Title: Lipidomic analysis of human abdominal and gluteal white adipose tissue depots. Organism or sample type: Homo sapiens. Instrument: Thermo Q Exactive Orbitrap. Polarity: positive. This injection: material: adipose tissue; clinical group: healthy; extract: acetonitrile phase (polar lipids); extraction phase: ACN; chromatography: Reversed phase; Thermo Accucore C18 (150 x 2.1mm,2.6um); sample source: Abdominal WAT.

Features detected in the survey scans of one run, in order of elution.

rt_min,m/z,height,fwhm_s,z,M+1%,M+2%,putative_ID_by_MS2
10.58,717.5923,4.1e6,19,1,41,10,SM 35:1;O2; C40H81N2O6P [M+H]+
10.58,816.5875,2.2e6,19,1,54,-,
10.58,766.5413,1.9e6,11,1,46,-,
10.58,436.3430,1.0e6,38,1,28,-,
10.62,794.6060,1.4e7,19,1,50,-,PC O-38:5; C46H84NO7P [M+H]+
10.66,774.2539,9.9e5,11,1,73,53,
10.66,820.6219,7.3e5,19,1,70,-,
10.71,742.5760,1.3e8,16,1,47,-,
10.71,768.5907,4.6e7,19,1,47,-,PC O-36:4; C44H82NO7P [M+H]+
10.71,764.5565,2.1e7,13,1,46,-,C42H80NO7P [M+Na]+
10.71,750.5444,2.1e7,13,1,48,11,C43H77NO7P+
10.71,772.5277,2.5e6,13,1,50,14,
10.71,711.5679,1.2e6,11,1,46,-,
10.71,832.5446,1.0e6,16,1,46,-,
10.71,794.5105,6.6e5,21,1,53,-,
10.75,724.5292,5.1e7,13,1,47,-,C41H75NO7P+
10.75,746.5111,5.7e6,13,1,50,-,
10.75,723.5115,4.4e6,13,-,-,-,
10.75,572.4895,2.3e6,13,1,37,9,TG 30:0; C33H62O6 [M+NH4]+
10.75,768.4955,1.7e6,13,1,48,-,
10.75,577.4449,1.5e6,21,1,36,-,
10.75,692.5598,1.2e6,19,1,43,14,PC O-30:0; C38H78NO7P [M+H]+
10.75,776.5594,1.2e6,16,1,70,-,
10.80,663.4553,1.5e8,13,1,47,11,Tris(2;4-di-tert-butylphenyl)phosphate; C42H63O4P [M+H]+
10.80,680.4817,9.9e7,13,1,47,11,
10.80,708.5130,4.9e7,16,1,48,12,
10.80,685.4368,4.0e7,16,1,48,12,
10.80,790.5611,2.8e7,16,1,48,9,
10.80,701.4109,1.2e7,16,1,46,14,
10.80,772.5852,8.2e6,19,1,48,-,C43H83NO8P+
10.80,812.5425,5.0e6,16,1,44,8,
10.80,694.4972,4.8e6,16,1,50,13,
10.80,718.5739,3.1e6,24,1,45,9,PC O-32:1; C40H80NO7P [M+H]+
10.80,726.4641,1.9e6,16,1,48,11,
10.80,674.5132,1.8e6,13,1,39,11,
10.80,834.5240,1.4e6,16,1,65,24,
10.80,722.5297,9.5e5,13,-,-,-,
10.80,736.5449,8.7e5,16,1,62,-,
10.84,610.1856,5.4e6,16,1,56,36,
10.84,834.6018,4.3e6,16,1,53,-,PC 40:6; C48H84NO8P [M+H]+
10.84,780.5907,2.1e6,35,1,49,-,C45H82NO7P [M+H]+
10.89,770.6057,1.9e7,19,1,48,9,
10.98,587.4661,6.5e5,13,1,35,-,
11.02,744.5914,3.3e7,16,1,45,11,
11.02,726.5445,8.9e6,16,1,44,12,C41H76NO7P [M+H]+
11.02,768.5554,1.8e6,11,-,-,-,
11.02,748.5263,1.3e6,13,1,47,-,
11.07,700.5292,3.3e7,11,1,42,11,C39H75NO7P+
11.07,722.5112,5.0e6,11,-,-,-,C39H74NNaO7P+
11.07,744.4969,1.6e6,13,1,43,-,
11.07,824.5582,8.8e5,11,-,-,-,
11.07,778.5715,7.1e5,16,-,-,-,
11.11,756.5921,4.2e6,16,1,49,-,C43H83NO7P+
11.11,795.5737,2.4e6,16,2,91,-,
11.11,798.5994,9.0e5,45,1,53,-,
11.16,760.5870,5.2e8,16,1,46,12,C42H82NO8P [M+H]+
11.16,782.5676,7.5e7,16,1,47,-,C42H82NNaO8P+
11.16,850.5551,9.1e6,19,1,49,12,
11.16,783.0692,6.3e6,13,1,16,16,
11.16,798.5411,4.5e6,16,1,47,17,
11.16,738.5449,3.3e6,16,1,44,-,C42H77NO7P+
11.16,771.5754,2.8e6,13,2,85,-,
11.16,867.5460,1.9e6,19,1,45,12,
11.16,792.5550,1.4e6,11,1,47,-,
11.16,840.5263,1.1e6,16,1,64,42,
11.16,918.5429,1.1e6,19,1,61,-,
11.16,730.5754,1.0e6,19,1,40,-,C41H81NO7P+
11.20,760.6590,3.2e6,19,1,42,-,
11.20,807.5755,2.2e6,13,2,67,-,
11.20,796.6199,1.8e6,24,1,64,-,
11.20,760.6446,1.7e6,21,1,41,-,
11.20,760.6794,1.0e6,19,1,45,-,
11.20,759.0740,8.8e5,16,-,-,-,
11.20,760.4744,7.0e5,16,-,-,-,
11.20,783.6363,6.3e5,24,1,44,-,
11.24,734.5714,8.1e7,19,1,45,11,
11.24,810.6013,7.2e7,19,1,53,18,C46H84NO8P [M+H]+
11.24,832.5834,1.0e7,19,1,53,-,
11.24,836.6168,3.3e6,29,1,53,-,
11.24,770.0613,1.7e6,16,1,22,-,
11.24,900.5719,1.2e6,19,1,57,20,
11.24,848.5580,6.8e5,16,1,47,-,
11.29,756.5537,1.0e7,21,1,44,-,
11.29,537.3960,6.9e6,13,1,31,5,
11.29,532.4408,5.3e6,16,1,36,5,
11.29,515.4139,2.0e6,16,-,-,-,
11.29,824.5364,1.4e6,13,1,43,-,
11.29,553.3702,1.3e6,13,1,37,-,
11.29,560.4719,1.2e6,16,1,34,-,
11.29,772.5244,1.0e6,19,1,55,-,
11.29,809.6509,6.6e5,32,1,57,-,
11.33,538.5206,2.1e6,13,1,39,-,
11.33,520.5098,9.5e5,13,1,31,-,
11.38,731.6081,2.2e7,16,1,46,11,SM 36:1;O2; C41H83N2O6P [M+H]+
11.38,744.5555,6.4e6,13,1,45,-,
11.38,753.5895,2.8e6,19,1,55,12,C41H83N2NaO6P+
11.38,560.5024,2.0e6,13,1,32,-,
11.38,766.5364,9.2e5,13,-,-,-,
11.42,746.5697,2.4e6,19,1,40,-,
11.42,714.5454,1.6e6,16,1,48,-,C40H77NO7P+
11.47,718.5401,1.3e7,13,1,47,12,
11.47,757.6241,4.2e6,16,1,43,11,C43H86N2O6P+
11.47,740.5224,1.9e6,16,1,45,9,
11.51,786.6023,2.1e8,19,1,48,13,C44H85NO8P+
11.51,808.5833,3.9e7,19,1,49,-,
11.51,876.5710,4.4e6,19,1,53,16,
11.51,738.5447,2.3e6,13,1,45,-,C42H77NO7P+
11.51,809.0845,2.2e6,13,1,20,-,
11.51,824.5585,2.1e6,13,1,49,21,C44H84KNO8P+
11.51,893.5633,1.0e6,16,1,45,-,
11.51,797.5892,8.9e5,19,2,64,-,
11.51,779.6070,7.4e5,16,1,42,-,
11.55,768.5561,2.5e7,13,1,47,15,
11.55,790.5351,3.5e6,11,1,49,13,
11.55,786.5272,1.5e6,16,1,43,-,
11.55,786.5423,1.5e6,16,-,-,-,
11.55,794.5691,1.2e6,16,-,-,-,
11.55,812.5177,1.1e6,13,1,41,-,
11.55,786.6628,7.5e5,21,1,48,-,
11.60,748.5869,4.7e6,21,1,44,12,PC 33:0; C41H82NO8P [M+H]+
11.73,752.5607,5.9e6,13,1,46,12,
11.73,774.5453,9.8e5,13,1,50,-,
11.78,744.5567,1.2e7,13,1,45,-,
11.78,776.5601,3.2e6,13,1,47,-,C45H79NO7P+
11.78,766.5371,2.0e6,13,1,43,-,
11.78,714.5453,1.2e6,13,-,-,-,C40H77NO7P+
11.78,848.2732,8.9e5,13,1,84,64,
11.82,834.5992,1.7e6,16,1,50,-,
11.82,788.5191,7.4e5,13,1,44,-,
11.86,812.6174,1.3e7,19,1,51,14,PC 38:3; C46H86NO8P [M+H]+
11.91,744.5918,4.5e7,19,1,46,-,
11.91,537.5370,9.5e6,13,1,38,7,
11.91,684.2050,9.1e6,13,1,63,47,
11.91,794.6070,7.7e6,19,1,52,-,PC O-38:5; C46H84NO7P [M+H]+
11.91,766.5737,5.3e6,19,1,49,-,
11.91,559.5189,5.1e6,13,1,38,7,
11.91,582.5948,1.7e6,13,1,40,-,
11.91,816.5914,8.1e5,16,1,55,-,
11.95,774.6018,5.5e6,21,1,49,12,
12.04,718.5765,7.3e6,22,1,46,-,PC O-32:1; C40H80NO7P [M+H]+
12.04,733.6234,6.4e5,24,1,50,-,
12.09,772.6210,5.8e6,27,1,47,-,PC O-36:2; C44H86NO7P [M+H]+
12.13,770.5716,1.6e6,14,1,48,-,C43H80NO8P [M+H]+
12.18,740.5592,1.1e6,24,1,46,-,
12.22,752.5607,4.5e7,11,1,49,13,
12.22,746.6068,1.9e7,19,1,43,11,
12.22,702.5452,1.9e7,14,1,45,11,C39H77NO7P+
12.22,770.6068,1.9e7,19,1,48,-,
12.22,774.5424,7.6e6,11,1,47,13,
12.22,796.6222,5.0e6,19,1,47,20,
12.22,768.5890,4.3e6,16,1,46,-,
12.22,778.5758,4.1e6,14,1,50,20,C45H80NO7P [M+H]+
12.22,792.5890,3.9e6,11,1,49,-,
12.22,724.5270,3.1e6,14,1,47,-,C39H76NO7P [M+Na]+
12.22,679.4327,2.7e6,14,1,46,11,
12.22,796.5244,2.6e6,14,1,44,15,
12.22,589.4818,2.0e6,11,1,36,-,C35H66O5 [M+Na]+
12.22,838.6336,1.9e6,14,1,47,14,
12.22,745.6245,1.4e6,16,-,-,-,C42H86N2O6P+
12.22,563.4661,1.2e6,14,1,35,-,
12.22,818.5989,1.1e6,19,1,43,-,C44H84NO10P [M+H]+
12.22,800.5592,7.1e5,14,1,50,-,
12.22,724.4913,7.1e5,14,1,42,-,
12.22,864.5116,6.8e5,14,1,50,-,
12.27,758.6071,1.4e6,38,1,49,-,C43H84NO7P [M+H]+
12.27,800.6169,1.3e6,19,1,53,15,C45H87NO8P+
12.36,720.5918,4.3e6,25,1,42,11,PC O-32:0; C40H82NO7P [M+H]+
12.36,641.5130,8.6e5,14,1,46,-,
12.36,636.5579,8.1e5,14,1,45,-,C39H74NO5+
12.41,429.2410,6.6e5,929,-,-,-,
12.45,814.6329,2.4e6,49,1,51,17,PC 38:2; C46H88NO8P [M+H]+
12.45,610.5421,1.3e6,14,1,43,-,
12.50,624.2376,7.5e6,14,1,59,39,
12.50,786.6565,2.0e6,16,-,-,-,
12.50,615.4975,1.8e6,14,1,38,-,
12.50,796.5859,1.2e6,14,1,48,-,
12.50,436.3434,1.2e6,326,1,29,-,
12.54,728.5606,1.9e7,16,1,46,11,C41H79NO7P+
12.54,750.5424,3.5e6,16,1,47,-,C41H78NNaO7P+
12.54,772.5233,1.5e6,14,1,44,-,
12.54,939.7640,6.8e5,14,1,55,-,
12.59,716.5606,8.5e5,16,-,-,-,C40H79NO7P+
12.63,811.6691,1.2e7,22,1,52,15,SM 42:3;O2; C47H91N2O6P [M+H]+
12.63,833.6515,1.7e6,19,1,51,14,C47H91N2O6P [M+Na]+
12.68,788.6178,8.5e7,19,1,49,13,C44H87NO8P+
12.68,810.5991,1.1e7,19,1,49,-,C44H86NNaO8P+
12.72,942.6963,1.6e6,11,1,60,20,
12.72,878.5871,1.2e6,19,1,48,16,
12.86,762.6020,1.1e7,21,1,47,12,PC 34:0; C42H84NO8P [M+H]+
12.86,754.5764,3.1e6,16,1,45,13,C43H81NO7P+
12.90,785.5870,1.4e6,16,-,-,-,
12.95,759.6392,1.5e7,19,1,49,12,SM 38:1;O2; C43H87N2O6P [M+H]+
12.95,746.5718,1.1e7,13,1,47,12,
12.95,781.6213,2.1e6,16,1,44,11,C43H87N2O6P [M+Na]+
12.95,768.5527,1.9e6,13,1,54,11,
12.95,790.5343,7.8e5,13,1,46,-,
12.99,785.6546,1.1e7,21,1,51,14,SM 40:2;O2; C45H89N2O6P [M+H]+
12.99,807.6360,1.4e6,19,1,46,14,C45H89N2NaO6P+
13.04,918.6962,7.7e5,13,1,61,-,
13.12,548.5053,4.6e6,13,1,39,8,
13.12,569.4345,3.1e6,13,1,39,9,
13.12,553.4606,9.3e5,13,1,41,-,
13.12,576.5364,7.8e5,13,1,37,-,
13.17,758.2238,6.9e6,13,1,74,59,
13.17,780.5918,3.3e6,13,1,46,11,C45H83NO7P+
13.39,986.7236,6.5e5,11,1,61,-,
13.49,772.6234,4.3e6,25,1,47,-,PC O-36:2; C44H86NO7P [M+H]+
13.53,565.5686,1.2e7,17,1,40,8,
13.53,587.5504,7.5e6,17,1,41,8,
13.53,610.6264,1.9e6,17,1,41,9,
13.53,638.5739,6.4e5,14,1,39,12,DG 36:2; C39H72O5 [M+NH4]+
13.58,972.7371,7.7e5,14,1,55,-,C54H101NO13 [M+H]+
13.67,617.5133,1.3e6,14,1,42,-,
13.67,780.5918,9.5e5,14,1,47,-,C45H83NO7P+
13.67,612.5580,7.8e5,16,1,41,-,DG 34:1; C37H70O5 [M+NH4]+
13.72,730.5764,7.7e6,14,1,45,12,C41H81NO7P+
13.72,799.6709,4.2e6,22,1,50,13,SM 41:2;O2; C46H91N2O6P [M+H]+
13.72,773.6552,3.8e6,19,1,36,-,SM 39:1;O2; C44H89N2O6P [M+H]+
13.72,752.5584,1.7e6,14,1,46,12,
13.72,774.5410,8.3e5,14,1,41,-,
13.76,698.2568,9.1e6,13,1,69,50,
13.81,774.6380,1.3e6,24,1,62,16,
13.90,748.6231,8.5e5,27,1,47,13,PC O-34:0; C42H86NO7P [M+H]+
13.94,813.6863,3.4e7,19,1,53,15,SM 42:2;O2; C47H93N2O6P [M+H]+
13.94,835.6679,4.3e6,19,1,53,14,C47H93N2NaO6P+
13.94,903.6558,6.5e5,19,1,54,16,
14.08,970.7286,9.3e5,13,1,65,26,
14.16,816.6491,6.3e5,32,1,50,17,PC 38:1; C46H90NO8P [M+H]+
14.30,832.2420,2.7e6,13,1,77,63,
14.30,827.7023,9.7e5,38,1,49,17,
14.39,787.6707,3.8e7,22,1,50,14,
14.39,647.4602,2.3e7,13,1,47,11,
14.39,809.6521,5.3e6,16,1,50,14,
14.39,877.6401,7.1e5,19,1,50,-,
14.93,772.2765,5.6e6,11,1,76,61,
15.06,593.6000,3.3e6,14,1,42,8,
15.06,615.5819,2.3e6,14,1,41,9,
15.16,801.6869,8.7e6,24,1,51,14,
15.16,823.6689,9.4e5,24,1,52,13,
15.29,906.2624,9.9e5,13,1,85,76,
15.78,815.7025,1.7e7,24,1,52,14,SM 42:1;O2; C47H95N2O6P [M+H]+
15.78,837.6841,2.0e6,24,1,50,14,
15.96,846.2949,3.6e6,13,1,85,68,
16.90,920.3140,2.4e6,14,1,90,77,
17.17,721.5796,1.1e6,14,1,45,12,
17.17,699.5977,1.0e6,14,1,44,10,
17.71,994.3330,1.7e6,13,1,94,86,
18.46,1068.3519,8.3e5,13,1,103,109,
18.59,766.6939,1.1e6,21,1,47,17,TG 44:1; C47H88O6 [M+NH4]+
18.64,818.7255,1.2e6,21,1,57,21,
18.64,823.6808,1.0e6,21,1,58,17,
18.64,771.6493,9.1e5,21,1,50,18,
18.73,792.7097,1.1e6,32,1,55,19,TG 46:2; C49H90O6 [M+NH4]+
18.73,797.6650,9.9e5,29,1,51,17,C49H90O6 [M+Na]+
19.61,820.7408,2.7e6,32,1,58,22,TG 48:2; C51H94O6 [M+NH4]+
19.61,825.6961,2.2e6,32,1,55,16,C51H94O6 [M+Na]+
19.70,705.5841,1.6e6,13,1,46,11,
19.70,700.6288,8.8e5,16,1,45,-,
19.75,846.7563,4.0e6,16,1,57,20,TG 50:3; C53H96O6 [M+NH4]+
19.75,851.7115,3.1e6,16,1,57,18,C53H96O6 [M+Na]+
19.75,794.7250,2.7e6,16,1,54,16,
19.75,799.6802,2.2e6,16,1,53,18,
19.75,898.7878,2.0e6,19,1,65,24,TG 54:5; C57H100O6 [M+NH4]+
19.75,903.7429,1.6e6,19,1,60,21,C57H100O6 [M+Na]+
19.88,872.7721,3.1e6,21,1,61,20,
19.88,877.7274,2.5e6,21,1,61,19,
19.93,768.7094,9.6e5,16,1,54,14,
19.93,773.6645,7.4e5,16,1,56,13,
20.68,900.8032,6.2e6,16,1,60,22,
20.68,905.7585,4.6e6,16,1,62,22,
20.68,921.7327,8.6e5,16,1,66,26,
20.72,848.7720,8.5e6,16,1,58,19,TG 50:2; C53H98O6 [M+NH4]+
20.72,853.7272,6.2e6,16,1,59,17,C53H98O6 [M+Na]+
20.72,869.7006,1.0e6,13,1,54,21,
20.82,874.7874,1.4e7,14,1,61,20,
20.82,879.7427,8.9e6,16,1,61,20,
20.82,895.7165,1.6e6,14,1,64,25,
20.86,822.7563,6.2e6,16,1,58,18,TG 48:1; C51H96O6 [M+NH4]+
20.86,827.7115,4.3e6,16,1,55,18,C51H96O6 [M+Na]+
20.86,843.6851,6.5e5,16,1,52,22,
20.95,735.5406,1.0e6,16,1,42,13,
21.05,796.7410,1.4e6,16,1,51,15,TG 46:0; C49H94O6 [M+NH4]+
21.09,801.6962,1.1e6,16,1,53,17,
21.23,862.7882,6.5e5,19,1,59,14,TG 51:2; C54H100O6 [M+NH4]+
21.58,902.8196,6.9e6,13,1,63,22,TG 54:3; C57H104O6 [M+NH4]+
21.58,907.7748,5.2e6,13,1,64,22,C57H104NaO6+
21.58,923.7484,8.7e5,13,1,64,28,
21.76,876.8038,1.8e7,16,1,61,20,TG 52:2; C55H102O6 [M+NH4]+
21.76,881.7589,1.3e7,16,1,59,18,C55H102O6 [M+Na]+
21.76,897.7324,2.0e6,16,1,61,25,
21.76,905.8348,6.2e5,21,1,36,-,
21.93,850.7880,6.6e6,13,1,59,19,
21.93,855.7434,5.0e6,13,1,59,18,
21.93,871.7167,7.7e5,13,1,56,21,
22.20,824.7724,9.5e5,19,1,56,20,
22.20,829.7279,7.3e5,16,1,58,17,
22.78,904.8354,1.8e6,13,1,65,20,TG 54:2; C57H106O6 [M+NH4]+
22.82,909.7907,1.7e6,13,1,59,20,
23.00,878.8193,1.7e6,16,1,59,19,TG 52:1; C55H104O6 [M+NH4]+
23.00,883.7747,1.5e6,16,1,56,18,C55H104O6 [M+Na]+
27.04,548.5054,6.3e5,484,1,40,-,
27.88,369.1260,6.7e5,815,-,-,-,C21H22O4P+
27.92,327.0788,1.2e6,799,-,-,-,
27.92,313.1442,1.0e6,876,-,-,-,C19H20O4 [M+H]+
27.97,327.0089,1.2e6,791,-,-,-,
28.45,418.2447,1.1e6,1010,-,-,-,C20H36NO8+
28.81,446.2761,1.1e6,1275,-,-,-,C22H40NO8+
29.12,279.1599,1.3e6,815,-,-,-,C16H23O4+
31.78,413.2674,7.6e6,1145,-,-,-,
31.78,420.8860,1.7e6,290,-,-,-,
31.78,441.2988,6.8e5,857,-,-,-,
31.91,335.1261,1.5e6,714,-,-,-,
32.18,352.8984,1.1e6,670,-,-,-,
32.22,329.0059,1.2e6,778,-,-,-,
32.22,393.2993,8.7e5,1202,-,-,-,
32.26,414.2708,2.0e6,1123,1,15,-,
32.31,395.3647,7.4e5,1224,1,28,-,C24H47N2O2+
32.35,392.2887,1.7e6,810,-,-,-,
32.44,312.3632,6.2e5,1285,1,25,-,
32.49,488.8738,1.3e6,268,-,-,-,
32.49,556.8614,1.2e6,258,1,8,38,
32.53,301.1418,1.9e6,999,1,18,-,
32.57,304.3006,1.4e6,735,1,22,-,C21H38N [M]+
32.57,624.8488,9.8e5,237,-,-,-,
32.57,692.8363,9.8e5,186,-,-,-,
32.57,760.8237,8.5e5,138,1,14,29,
32.57,447.9051,8.4e5,186,-,-,-,
32.57,515.8930,6.6e5,144,-,-,-,
32.62,430.9146,2.4e7,13,1,7,3,
32.62,362.9268,1.7e7,13,1,6,2,
32.62,498.9022,1.7e7,13,1,8,3,
32.62,566.8897,1.3e7,13,1,10,4,
32.62,634.8771,1.1e7,11,1,9,4,
32.62,702.8644,1.0e7,11,1,11,3,
32.62,770.8518,8.5e6,11,1,12,3,
32.62,838.8393,6.6e6,11,1,15,3,
32.62,906.8268,5.0e6,11,1,15,5,
32.62,974.8144,3.7e6,11,1,17,-,
32.62,294.9394,2.9e6,13,-,-,-,
32.62,1042.8021,2.9e6,11,1,17,-,
32.62,1110.7896,2.0e6,11,1,16,-,
32.62,804.8457,1.8e6,11,-,-,-,
32.62,736.8583,1.7e6,11,-,-,-,
32.62,872.8333,1.6e6,11,-,-,-,
32.62,940.8208,1.2e6,11,-,-,-,
32.62,1178.7773,1.2e6,11,-,-,-,
32.62,668.8715,1.0e6,11,-,-,-,
32.62,256.9625,9.1e5,16,-,-,-,
32.62,1008.8083,8.8e5,8,-,-,-,
32.62,270.9783,8.3e5,37,-,-,-,
32.62,451.2314,6.5e5,255,1,25,-,
32.66,446.8886,1.4e6,11,-,-,-,
32.66,514.8762,1.1e6,11,-,-,-,
32.66,378.9009,8.7e5,11,-,-,-,
32.66,582.8635,8.0e5,11,-,-,-,
32.66,650.8510,6.5e5,11,-,-,-,
32.71,300.8959,1.2e6,16,-,-,-,
32.71,436.8713,1.1e6,16,-,-,-,
32.71,368.8834,1.1e6,16,-,-,-,
32.71,504.8591,8.8e5,16,-,-,-,
32.71,572.8466,7.6e5,16,-,-,-,
32.71,640.8340,6.6e5,13,-,-,-,
